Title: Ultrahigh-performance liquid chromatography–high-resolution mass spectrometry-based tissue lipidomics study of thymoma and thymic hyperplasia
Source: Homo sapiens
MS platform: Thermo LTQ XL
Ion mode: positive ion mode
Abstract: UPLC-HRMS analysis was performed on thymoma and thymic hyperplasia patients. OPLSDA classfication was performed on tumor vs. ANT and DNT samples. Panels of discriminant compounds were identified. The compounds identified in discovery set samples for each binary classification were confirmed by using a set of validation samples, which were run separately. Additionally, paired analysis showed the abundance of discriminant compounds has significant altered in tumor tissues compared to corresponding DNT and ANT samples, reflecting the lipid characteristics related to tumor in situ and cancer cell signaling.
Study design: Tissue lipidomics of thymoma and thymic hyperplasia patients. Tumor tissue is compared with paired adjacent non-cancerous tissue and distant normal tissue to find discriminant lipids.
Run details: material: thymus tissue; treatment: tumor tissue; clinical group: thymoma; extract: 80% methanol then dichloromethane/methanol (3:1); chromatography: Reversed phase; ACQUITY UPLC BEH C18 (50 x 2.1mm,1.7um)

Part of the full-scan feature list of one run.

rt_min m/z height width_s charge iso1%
10.45 385.351 4.5e5 49 - -
10.48 636.557 1.8e6 13 1 39
10.50 102.127 3.2e5 6 - -
10.53 429.405 3.5e5 18 1 17
10.60 785.655 5.3e5 14 1 33
10.62 102.127 3.1e5 26 - -
10.74 762.604 1.4e7 16 1 47
10.74 728.561 8.8e5 15 1 39
10.81 759.640 1.1e6 15 1 39
10.84 864.648 5.4e5 15 - -
10.88 865.650 2.6e5 16 1 20
10.90 788.619 3.4e7 31 1 49
10.94 796.587 3.2e6 14 1 47
10.96 811.670 5.5e6 19 1 53
10.96 791.625 5.1e5 27 - -
10.96 788.595 2.2e5 21 1 52
10.96 788.656 2.1e5 17 1 49
10.97 788.583 2.2e5 14 1 53
10.99 788.647 2.5e5 26 1 41
11.05 788.594 1.7e5 21 1 46
11.08 636.556 2.5e5 22 - -
11.09 785.656 4.7e5 19 1 32
11.12 798.636 3.0e5 19 1 46
11.18 102.127 3.3e5 8 - -
11.24 814.633 4.8e6 46 1 50
11.26 778.578 1.2e6 15 1 40
11.26 102.127 3.7e5 6 - -
11.38 840.648 4.2e5 27 1 40
11.41 754.577 5.3e5 17 1 37
11.43 102.127 3.8e5 10 - -
11.49 121.122 2.4e5 13 - -
11.53 565.567 4.1e5 15 1 27
11.56 102.127 3.9e5 8 - -
11.64 102.127 3.9e5 18 - -
11.70 772.587 2.0e5 16 1 36
11.72 746.573 4.8e6 19 1 45
11.73 121.122 2.4e5 12 - -
11.84 121.122 2.4e5 6 - -
11.87 662.572 2.0e5 14 1 33
11.90 121.122 2.2e5 6 - -
11.97 102.127 4.6e5 14 - -
11.97 824.653 2.9e5 19 1 39
12.01 121.122 2.2e5 4 - -
12.11 102.127 4.6e5 9 - -
12.14 799.669 2.2e5 17 1 34
12.14 866.663 1.5e5 22 - -
12.19 102.127 4.3e5 3 - -
12.24 102.127 4.3e5 3 - -
12.24 758.224 3.1e5 13 1 54
12.24 121.122 2.5e5 9 - -
12.30 780.593 2.7e6 17 1 50
12.36 802.632 1.6e5 28 - -
12.38 121.122 2.3e5 10 - -
12.41 102.127 4.8e5 5 - -
12.46 102.127 4.5e5 4 - -
12.55 102.127 4.9e5 4 - -
12.55 121.122 2.3e5 5 - -
12.59 102.127 5.1e5 10 - -
12.65 749.627 5.0e5 22 1 14
12.70 748.624 1.1e6 26 - -
12.70 102.127 4.7e5 5 - -
12.70 121.122 2.3e5 7 - -
12.73 102.127 4.9e5 15 - -
12.73 850.670 3.6e5 18 1 41
12.80 102.127 4.6e5 8 - -
12.81 662.574 9.0e5 16 1 40
12.86 774.639 4.3e5 38 1 36
12.88 612.557 6.9e5 18 1 34
12.88 824.654 2.1e5 21 - -
12.97 102.127 5.1e5 10 - -
12.99 121.122 2.2e5 5 - -
13.07 638.573 6.1e5 19 1 38
13.10 876.687 4.5e5 20 1 45
13.10 121.122 2.3e5 17 - -
13.10 806.607 1.7e5 16 1 39
13.19 102.127 5.5e5 28 - -
13.27 730.577 5.5e5 21 1 36
13.35 578.588 8.1e5 19 1 40
13.38 430.409 3.5e5 108 - -
13.41 102.127 5.8e5 11 - -
13.53 121.122 2.1e5 4 - -
13.55 102.127 5.2e5 5 - -
13.56 639.576 1.4e5 15 - -
13.60 121.122 2.0e5 7 - -
13.63 630.619 2.3e5 12 1 30
13.72 121.122 2.6e5 10 - -
13.80 813.688 1.8e7 19 1 52
13.88 816.650 1.1e6 31 1 39
13.89 790.633 2.3e5 13 1 34
13.94 647.460 1.0e6 10 1 42
13.94 121.122 3.2e5 15 - -
13.96 787.672 3.5e6 13 1 50
13.96 842.664 3.4e5 16 1 42
14.00 646.615 9.7e5 11 1 45
14.05 620.598 2.0e5 9 1 31
14.08 664.588 3.1e5 8 1 27
14.13 102.127 5.2e5 20 - -
14.24 810.685 1.1e6 7 1 43
14.27 680.584 5.7e5 7 1 34
14.31 706.598 1.5e5 7 1 34
